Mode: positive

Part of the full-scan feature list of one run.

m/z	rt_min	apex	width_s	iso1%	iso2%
163.075	4.40	3.6e3	3	-	-
246.151	4.40	8.3e3	4	-	-
627.533	4.40	3.6e3	12	-	-
210.186	4.43	3.9e3	3	-	-
181.086	4.43	3.6e3	2	-	-
257.975	4.43	3.7e3	3	-	-
282.907	4.45	3.8e3	7	-	-
236.999	4.46	5.5e3	14	-	-
627.528	4.47	3.9e3	3	62	-
282.903	4.47	3.6e3	10	-	-
901.829	4.48	5.1e3	3	-	-
901.715	4.48	4.3e3	4	-	-
901.576	4.48	3.9e3	3	83	-
279.092	4.49	8.3e3	9	-	-
901.960	4.49	4.3e3	4	-	-
318.880	4.51	1.3e4	2	-	-
188.919	4.51	1.3e4	1	-	-
280.097	4.51	8.0e3	2	-	-
273.955	4.51	7.4e3	6	-	-
229.143	4.51	4.5e3	9	-	-
760.583	4.53	7.8e3	14	-	-
353.142	4.53	3.7e3	2	-	-
181.121	4.54	5.1e3	3	-	-
557.217	4.56	9.0e3	3	32	-
257.975	4.56	3.5e3	5	-	-
279.096	4.57	8.5e3	4	-	-
287.173	4.60	7.8e3	3	15	-
256.954	4.60	4.1e3	33	-	-
761.589	4.61	3.8e3	10	-	-
177.954	4.61	4.9e3	73	-	-
257.979	4.61	4.0e3	8	-	-
219.899	4.61	3.7e3	60	-	-
367.136	4.63	6.5e3	3	-	-
250.177	4.64	1.2e4	6	15	-
279.092	4.67	1.2e4	8	-	-
301.074	4.67	5.5e3	23	-	-
218.151	4.67	5.3e3	29	-	-
282.907	4.68	3.8e3	5	-	-
236.999	4.68	4.7e3	4	-	-
271.188	4.70	1.1e4	3	-	-
